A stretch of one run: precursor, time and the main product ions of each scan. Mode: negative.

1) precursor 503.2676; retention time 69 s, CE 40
56.978 = 31
163.061 = 34
201.029 = 30
201.072 = 257
202.079 = 883
203.087 = 1000
259.121 = 31
407.280 = 256

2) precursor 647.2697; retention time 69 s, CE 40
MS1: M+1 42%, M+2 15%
52.080 = 29
61.988 = 53
152.996 = 93
201.071 = 343
202.079 = 1000
203.087 = 932
447.261 = 45
492.035 = 29
546.281 = 40
549.291 = 86

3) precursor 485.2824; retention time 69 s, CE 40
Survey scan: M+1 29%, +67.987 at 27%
50.963 = 29
59.014 = 30
94.974 = 26
142.823 = 25
201.072 = 274
202.079 = 1000
203.087 = 837
485.282 = 207

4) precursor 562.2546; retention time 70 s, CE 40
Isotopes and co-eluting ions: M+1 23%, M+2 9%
78.959 = 311
92.056 = 28
141.980 = 30
152.996 = 431
201.072 = 230
202.079 = 1000
203.087 = 930
221.958 = 35
229.272 = 26
277.984 = 59
283.265 = 72
295.995 = 32
303.242 = 29
405.386 = 27
562.255 = 226

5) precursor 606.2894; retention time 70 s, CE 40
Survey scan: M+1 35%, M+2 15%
78.959 = 162
152.995 = 27
180.061 = 27
201.072 = 251
202.079 = 832
203.087 = 1000
261.998 = 56
280.010 = 47
387.219 = 33
403.211 = 61
490.246 = 39
523.717 = 30
546.273 = 136

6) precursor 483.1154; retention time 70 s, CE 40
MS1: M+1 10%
54.904 = 31
83.979 = 39
88.943 = 32
97.963 = 34
145.015 = 98
201.071 = 323
202.056 = 40
202.079 = 1000
203.087 = 975
286.275 = 32
416.407 = 33
483.120 = 50

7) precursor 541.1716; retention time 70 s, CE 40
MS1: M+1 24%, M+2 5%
134.047 = 459
152.997 = 94
201.071 = 284
202.079 = 1000
203.087 = 917
271.064 = 81
406.118 = 71
541.174 = 86

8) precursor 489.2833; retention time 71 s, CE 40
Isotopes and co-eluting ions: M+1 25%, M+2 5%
59.014 = 59
169.053 = 28
201.071 = 255
202.056 = 23
202.079 = 1000
203.087 = 935
405.265 = 53
407.281 = 606
429.250 = 54
489.283 = 591

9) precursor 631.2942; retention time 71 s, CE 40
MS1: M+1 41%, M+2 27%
61.988 = 43
78.959 = 41
152.996 = 42
188.103 = 35
201.071 = 331
202.054 = 25
202.079 = 986
203.087 = 1000
381.180 = 35
447.264 = 50
489.266 = 54
521.464 = 31
525.243 = 30
549.294 = 108

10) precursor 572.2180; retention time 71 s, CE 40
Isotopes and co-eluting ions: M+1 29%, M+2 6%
78.959 = 129
95.026 = 38
96.970 = 44
130.062 = 70
152.996 = 159
169.074 = 47
201.072 = 336
202.079 = 1000
203.087 = 983
236.105 = 54
241.012 = 70
255.234 = 77
256.236 = 66
304.372 = 34
490.282 = 45
522.407 = 30

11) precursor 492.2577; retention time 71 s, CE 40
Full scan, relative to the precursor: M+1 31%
50.025 = 37
61.988 = 367
102.892 = 33
122.033 = 31
201.071 = 313
202.079 = 1000
203.087 = 883
249.107 = 29
384.341 = 31
492.255 = 222

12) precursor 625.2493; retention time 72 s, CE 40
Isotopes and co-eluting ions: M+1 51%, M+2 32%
58.035 = 34
78.959 = 36
138.966 = 29
152.996 = 99
201.028 = 33
201.072 = 343
202.079 = 988
203.087 = 1000
372.362 = 34
437.270 = 63
607.777 = 40

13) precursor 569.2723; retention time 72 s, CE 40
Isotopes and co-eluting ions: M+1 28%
78.959 = 34
201.071 = 274
202.079 = 946
202.103 = 61
203.087 = 1000
253.026 = 30
253.220 = 37
569.269 = 55

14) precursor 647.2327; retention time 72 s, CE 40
61.988 = 33
76.944 = 30
78.959 = 45
152.995 = 57
201.071 = 292
202.079 = 1000
203.087 = 976
226.214 = 30
546.279 = 53
549.287 = 38
600.885 = 29

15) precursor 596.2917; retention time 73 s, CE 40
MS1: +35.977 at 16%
50.049 = 26
152.996 = 51
201.024 = 30
201.072 = 270
202.079 = 1000
202.979 = 36
203.087 = 924
280.237 = 45
293.069 = 33
436.889 = 29
596.295 = 90

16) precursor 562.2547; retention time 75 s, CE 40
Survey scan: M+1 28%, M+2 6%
78.959 = 207
152.996 = 240
190.877 = 30
201.072 = 297
202.023 = 31
202.056 = 62
202.079 = 902
203.087 = 1000
283.263 = 36
294.866 = 29
323.808 = 33
374.861 = 31
379.360 = 38
480.308 = 44
562.258 = 151

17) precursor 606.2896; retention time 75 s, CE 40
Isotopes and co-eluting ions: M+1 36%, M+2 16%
78.959 = 120
201.072 = 270
202.079 = 933
203.087 = 1000
261.997 = 47
280.007 = 40
403.208 = 38
490.238 = 47
546.270 = 96
598.010 = 27

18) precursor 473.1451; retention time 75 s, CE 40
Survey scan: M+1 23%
99.136 = 26
201.071 = 289
202.079 = 1000
203.087 = 956
473.147 = 28

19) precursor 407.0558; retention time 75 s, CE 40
123.989 = 21
141.004 = 41
175.000 = 32
192.015 = 172
197.840 = 21
201.071 = 342
202.079 = 1000
203.087 = 941
211.022 = 24
282.046 = 28
288.273 = 19
325.052 = 183
343.266 = 30
361.275 = 24
389.266 = 27
405.264 = 152

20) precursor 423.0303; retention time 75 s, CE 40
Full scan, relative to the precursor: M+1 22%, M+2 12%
66.019 = 19
105.138 = 17
127.845 = 18
141.005 = 39
165.983 = 27
175.001 = 35
192.016 = 149
201.072 = 308
201.801 = 19
202.079 = 1000
203.029 = 18
203.087 = 970
207.993 = 67
219.082 = 21
282.007 = 18
325.055 = 172
341.033 = 28

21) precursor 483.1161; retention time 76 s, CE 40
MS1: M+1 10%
120.148 = 18
175.891 = 20
201.072 = 382
202.079 = 1000
202.103 = 44
203.051 = 28
203.087 = 970
210.877 = 19
451.313 = 19

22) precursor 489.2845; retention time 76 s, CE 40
192.016 = 31
201.024 = 20
201.072 = 234
202.079 = 1000
203.052 = 26
203.087 = 915
325.054 = 34
330.202 = 17
407.053 = 24
407.280 = 53
489.281 = 20

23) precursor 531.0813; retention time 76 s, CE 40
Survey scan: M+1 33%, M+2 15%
111.020 = 37
123.990 = 29
175.000 = 40
192.016 = 101
197.991 = 43
201.072 = 311
202.079 = 1000
203.087 = 911
214.993 = 114
257.005 = 28
266.003 = 58
266.998 = 141
285.010 = 82
330.031 = 56
398.047 = 30
399.044 = 55
417.051 = 63
531.083 = 429

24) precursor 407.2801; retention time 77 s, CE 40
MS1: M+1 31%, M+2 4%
123.988 = 14
126.020 = 16
141.004 = 37
150.005 = 16
152.020 = 15
175.000 = 24
192.016 = 126
201.027 = 15
201.072 = 160
202.079 = 540
203.087 = 538
211.022 = 16
222.024 = 18
282.049 = 19
325.053 = 170
391.905 = 14
405.266 = 33
407.280 = 1000

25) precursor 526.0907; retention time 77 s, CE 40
78.959 = 73
110.025 = 99
111.020 = 26
111.029 = 37
152.996 = 95
153.999 = 23
155.001 = 39
200.057 = 48
201.072 = 256
202.027 = 26
202.053 = 36
202.079 = 1000
202.103 = 36
203.087 = 871
243.063 = 110
244.066 = 83
332.055 = 23
439.272 = 48

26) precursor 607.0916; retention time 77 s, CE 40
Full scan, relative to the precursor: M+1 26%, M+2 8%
106.986 = 19
110.025 = 52
125.977 = 18
201.072 = 267
202.079 = 1000
203.087 = 973
243.063 = 37
265.045 = 19
288.697 = 18
416.343 = 20
547.067 = 66

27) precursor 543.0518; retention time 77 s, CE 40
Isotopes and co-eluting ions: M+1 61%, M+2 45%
111.020 = 83
127.929 = 41
196.951 = 101
201.072 = 230
202.054 = 19
202.079 = 1000
203.033 = 23
203.087 = 966
238.960 = 38
298.982 = 26

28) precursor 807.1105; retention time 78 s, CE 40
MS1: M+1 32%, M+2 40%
110.025 = 54
111.020 = 41
127.072 = 31
150.913 = 26
201.072 = 285
202.058 = 21
202.079 = 969
202.103 = 46
203.087 = 1000
243.062 = 50
563.046 = 129

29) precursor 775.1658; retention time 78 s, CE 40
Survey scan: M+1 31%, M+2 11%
79.016 = 32
95.019 = 34
111.020 = 57
116.063 = 29
137.879 = 27
197.991 = 46
201.072 = 352
202.079 = 1000
203.053 = 41
203.087 = 990
330.034 = 60
399.051 = 43
531.096 = 122
570.915 = 34

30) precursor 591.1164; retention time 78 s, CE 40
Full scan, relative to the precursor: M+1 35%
111.021 = 26
144.151 = 29
201.072 = 293
202.056 = 23
202.079 = 1000
203.087 = 887
347.050 = 44

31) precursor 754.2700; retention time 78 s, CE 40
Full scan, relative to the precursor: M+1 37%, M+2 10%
106.987 = 29
135.032 = 30
152.934 = 26
201.072 = 288
202.056 = 56
202.079 = 884
203.087 = 1000
243.061 = 35
378.183 = 26
543.024 = 31

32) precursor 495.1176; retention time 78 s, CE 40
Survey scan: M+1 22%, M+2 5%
111.020 = 388
201.071 = 299
202.079 = 1000
203.087 = 951
271.065 = 115
381.279 = 34
383.092 = 38

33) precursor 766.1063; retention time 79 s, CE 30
135.031 = 34
156.859 = 27
201.072 = 326
202.079 = 894
203.087 = 1000
216.266 = 27
243.062 = 60
265.212 = 28
283.131 = 30
570.026 = 28

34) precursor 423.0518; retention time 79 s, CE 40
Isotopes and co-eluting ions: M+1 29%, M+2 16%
58.038 = 32
175.013 = 44
192.016 = 68
201.072 = 297
202.079 = 977
203.087 = 1000
222.003 = 34
290.016 = 60
291.012 = 124
308.024 = 43
325.056 = 49
335.833 = 28
423.051 = 136

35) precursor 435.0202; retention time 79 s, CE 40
111.020 = 55
135.032 = 118
173.033 = 66
175.012 = 85
192.968 = 83
201.072 = 383
202.079 = 990
203.053 = 29
203.087 = 1000
208.962 = 56
217.022 = 249
220.962 = 63
293.041 = 64
294.998 = 59
302.979 = 27
393.039 = 35

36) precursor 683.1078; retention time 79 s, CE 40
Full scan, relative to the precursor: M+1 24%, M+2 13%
59.014 = 31
78.960 = 27
135.031 = 51
201.072 = 281
202.079 = 941
203.087 = 1000
234.240 = 25
286.314 = 25
484.035 = 28

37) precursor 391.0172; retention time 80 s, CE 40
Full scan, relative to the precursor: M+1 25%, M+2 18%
113.907 = 33
135.032 = 94
175.011 = 242
190.989 = 77
201.071 = 266
202.079 = 966
203.052 = 36
203.087 = 1000
217.023 = 265
233.001 = 65
309.019 = 33
330.997 = 480
349.005 = 157

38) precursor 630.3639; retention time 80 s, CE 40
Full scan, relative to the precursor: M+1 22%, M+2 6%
135.031 = 396
201.071 = 266
202.079 = 1000
203.052 = 29
203.087 = 934
235.267 = 28

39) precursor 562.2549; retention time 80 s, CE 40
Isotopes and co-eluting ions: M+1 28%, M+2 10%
78.959 = 107
100.009 = 32
152.996 = 178
173.037 = 37
201.071 = 257
202.079 = 1000
203.087 = 874
227.928 = 29
335.036 = 30
378.310 = 29
562.256 = 84

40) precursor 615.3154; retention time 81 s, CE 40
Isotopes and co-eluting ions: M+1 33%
51.919 = 35
142.885 = 33
201.072 = 331
202.079 = 1000
203.087 = 967
205.259 = 33
253.254 = 72
299.261 = 140
303.726 = 36
514.528 = 32
606.956 = 36
615.316 = 86

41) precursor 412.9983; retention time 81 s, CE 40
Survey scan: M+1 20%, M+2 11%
194.974 = 51
201.072 = 387
202.079 = 1000
203.087 = 976
315.021 = 43
330.996 = 293
333.032 = 39
349.007 = 84

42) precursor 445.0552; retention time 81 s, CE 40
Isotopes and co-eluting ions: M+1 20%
62.092 = 34
135.031 = 44
138.973 = 34
201.072 = 371
202.079 = 1000
203.087 = 986
215.985 = 36
309.017 = 161
346.974 = 75

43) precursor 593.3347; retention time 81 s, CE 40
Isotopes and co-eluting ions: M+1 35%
79.114 = 38
110.990 = 36
124.077 = 68
135.031 = 39
201.072 = 365
202.079 = 998
203.087 = 1000
257.169 = 42
486.266 = 48
531.375 = 37
593.334 = 94

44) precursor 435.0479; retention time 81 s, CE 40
173.032 = 41
175.012 = 99
201.071 = 276
202.079 = 1000
203.087 = 942
217.022 = 337
293.038 = 43
393.039 = 37
411.050 = 36

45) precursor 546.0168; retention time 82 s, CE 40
59.031 = 28
78.959 = 98
96.109 = 28
135.031 = 35
152.996 = 152
168.954 = 34
201.027 = 51
201.072 = 252
202.079 = 1000
203.087 = 951
249.854 = 34
431.448 = 29

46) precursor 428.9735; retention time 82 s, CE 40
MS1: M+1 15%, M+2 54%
61.045 = 29
64.929 = 32
135.032 = 34
201.072 = 348
202.079 = 932
203.087 = 1000
330.997 = 133
346.974 = 69

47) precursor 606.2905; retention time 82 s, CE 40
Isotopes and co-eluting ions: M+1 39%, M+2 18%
78.959 = 86
201.027 = 37
201.072 = 273
202.079 = 1000
203.087 = 970
280.006 = 38
403.204 = 34
546.272 = 47

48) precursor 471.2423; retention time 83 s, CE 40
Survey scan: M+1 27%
96.960 = 162
112.041 = 43
201.071 = 338
202.079 = 1000
203.087 = 922
333.073 = 30
366.211 = 34
471.242 = 306

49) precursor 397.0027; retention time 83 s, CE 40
96.961 = 37
138.943 = 34
173.032 = 36
175.012 = 42
190.988 = 31
194.928 = 60
201.071 = 310
202.079 = 924
202.103 = 42
203.087 = 1000
217.022 = 194
236.939 = 66
254.949 = 92
288.158 = 32
354.949 = 55

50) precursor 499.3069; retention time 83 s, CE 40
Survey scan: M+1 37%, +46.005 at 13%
57.935 = 33
201.030 = 39
201.072 = 274
202.079 = 999
203.087 = 1000
499.308 = 170

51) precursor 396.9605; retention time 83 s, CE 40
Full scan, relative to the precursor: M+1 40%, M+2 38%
59.014 = 43
175.012 = 56
194.927 = 89
201.072 = 319
202.079 = 937
203.087 = 1000
217.022 = 123
233.002 = 36
236.938 = 58
254.950 = 66
314.877 = 36
354.951 = 75

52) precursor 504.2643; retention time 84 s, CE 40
201.027 = 50
201.072 = 287
202.079 = 1000
203.087 = 873
504.264 = 37

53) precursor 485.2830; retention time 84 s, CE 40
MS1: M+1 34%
144.116 = 24
201.026 = 40
201.071 = 210
202.079 = 1000
203.087 = 877
485.283 = 189

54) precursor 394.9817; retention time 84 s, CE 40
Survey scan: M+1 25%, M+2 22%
66.042 = 31
194.982 = 66
201.025 = 52
201.071 = 292
202.079 = 966
203.087 = 1000
215.855 = 32
310.960 = 75
352.972 = 76

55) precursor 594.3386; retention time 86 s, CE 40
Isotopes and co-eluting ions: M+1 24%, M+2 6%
201.072 = 307
202.079 = 1000
203.087 = 976
594.340 = 39

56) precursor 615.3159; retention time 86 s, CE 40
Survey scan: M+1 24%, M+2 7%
77.062 = 31
90.996 = 31
102.032 = 33
201.027 = 43
201.071 = 278
202.079 = 1000
203.053 = 37
203.087 = 834
253.254 = 52
299.261 = 87
579.929 = 31
615.314 = 102

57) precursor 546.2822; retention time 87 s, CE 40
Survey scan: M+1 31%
78.960 = 59
89.103 = 32
93.980 = 34
152.996 = 49
165.140 = 29
201.071 = 278
202.079 = 1000
203.087 = 953

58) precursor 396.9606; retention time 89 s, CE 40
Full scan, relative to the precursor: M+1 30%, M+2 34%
59.014 = 20
138.923 = 19
201.027 = 54
201.072 = 271
202.058 = 17
202.079 = 1000
202.978 = 25
203.051 = 29
203.087 = 954
254.949 = 29
258.961 = 22

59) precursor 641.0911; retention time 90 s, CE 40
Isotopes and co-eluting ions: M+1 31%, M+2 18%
201.026 = 40
201.071 = 326
202.058 = 22
202.079 = 1000
203.053 = 23
203.087 = 933
219.084 = 24

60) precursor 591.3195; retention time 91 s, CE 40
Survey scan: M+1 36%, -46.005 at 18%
70.981 = 19
201.027 = 54
201.072 = 324
202.079 = 953
202.103 = 41
202.978 = 22
203.087 = 1000
212.089 = 18
222.914 = 16
356.314 = 19

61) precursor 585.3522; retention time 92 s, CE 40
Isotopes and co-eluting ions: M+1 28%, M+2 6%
61.988 = 114
123.074 = 17
201.024 = 24
201.071 = 309
202.079 = 964
203.087 = 1000
233.846 = 19

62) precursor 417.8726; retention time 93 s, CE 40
61.989 = 45
70.102 = 18
127.884 = 16
146.966 = 31
201.027 = 36
201.072 = 275
202.053 = 21
202.059 = 13
202.079 = 1000
203.087 = 893
284.013 = 18

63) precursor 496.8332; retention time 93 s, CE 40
61.989 = 55
112.084 = 19
160.947 = 17
201.026 = 51
201.072 = 307
202.053 = 33
202.079 = 962
203.052 = 27
203.087 = 1000
225.927 = 46

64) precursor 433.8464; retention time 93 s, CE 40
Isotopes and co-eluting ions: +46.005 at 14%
54.938 = 17
61.988 = 53
72.882 = 20
93.099 = 19
132.969 = 18
146.966 = 25
201.028 = 33
201.071 = 327
202.079 = 984
203.087 = 1000
244.831 = 18
366.295 = 18
373.825 = 18

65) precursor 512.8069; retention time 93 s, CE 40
61.988 = 43
94.037 = 18
134.862 = 21
166.938 = 20
201.028 = 44
201.072 = 319
202.079 = 1000
203.087 = 987
219.082 = 27
225.926 = 25

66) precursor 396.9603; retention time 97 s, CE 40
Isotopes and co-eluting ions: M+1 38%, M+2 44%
59.985 = 21
64.092 = 20
201.026 = 43
201.072 = 260
202.028 = 37
202.056 = 23
202.079 = 1000
203.087 = 993
254.952 = 24
354.959 = 18

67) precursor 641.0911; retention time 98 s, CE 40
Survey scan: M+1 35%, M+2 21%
201.026 = 27
201.071 = 333
202.079 = 860
203.087 = 1000
278.996 = 17
398.871 = 18

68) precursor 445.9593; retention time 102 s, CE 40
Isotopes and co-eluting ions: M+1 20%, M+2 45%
61.988 = 88
80.965 = 83
136.007 = 602
163.018 = 277
201.026 = 24
201.071 = 347
202.079 = 1000
202.979 = 22
203.087 = 998
209.187 = 19
269.018 = 20
281.932 = 100
294.802 = 21
308.941 = 21
343.705 = 17
355.953 = 222
445.960 = 39

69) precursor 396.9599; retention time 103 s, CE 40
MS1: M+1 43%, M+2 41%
52.002 = 17
201.026 = 39
201.072 = 318
202.058 = 19
202.079 = 964
202.103 = 40
203.087 = 1000
219.082 = 34
236.939 = 23
347.694 = 18

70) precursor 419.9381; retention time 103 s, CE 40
80.965 = 117
136.007 = 759
137.011 = 18
145.909 = 74
163.018 = 350
173.860 = 63
201.026 = 36
201.072 = 266
202.079 = 1000
203.087 = 940
219.081 = 22
255.912 = 461
282.923 = 112
356.952 = 52
362.752 = 19
365.918 = 22
392.929 = 48
419.938 = 31

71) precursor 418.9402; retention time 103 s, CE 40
80.965 = 74
136.007 = 743
144.910 = 21
163.018 = 442
172.861 = 29
201.026 = 23
201.071 = 344
202.028 = 26
202.079 = 936
203.052 = 24
203.087 = 1000
235.924 = 18
239.047 = 21
254.915 = 154
281.926 = 39
355.955 = 85
418.938 = 26

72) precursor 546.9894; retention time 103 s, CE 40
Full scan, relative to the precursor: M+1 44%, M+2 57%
80.965 = 140
124.167 = 17
136.007 = 934
163.018 = 564
201.028 = 50
201.071 = 312
202.079 = 1000
202.977 = 26
203.087 = 875
355.952 = 196
382.964 = 33

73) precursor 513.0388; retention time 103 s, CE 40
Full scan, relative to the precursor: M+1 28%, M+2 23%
80.965 = 28
132.143 = 17
136.007 = 173
152.176 = 18
163.019 = 115
201.024 = 23
201.072 = 268
202.079 = 1000
203.087 = 947
322.002 = 56
486.028 = 49

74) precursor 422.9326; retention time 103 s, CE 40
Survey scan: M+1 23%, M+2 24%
80.965 = 26
125.988 = 19
136.008 = 131
163.019 = 106
201.024 = 32
201.072 = 341
202.079 = 1000
203.087 = 988
258.906 = 30

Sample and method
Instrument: Thermo Orbitrap Exploris 120
This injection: run type: pooled QC; material: Colon; chromatography: HILIC; Premier ZHILIC column (2.1 × 100 mm, 1.7 μm)
Title: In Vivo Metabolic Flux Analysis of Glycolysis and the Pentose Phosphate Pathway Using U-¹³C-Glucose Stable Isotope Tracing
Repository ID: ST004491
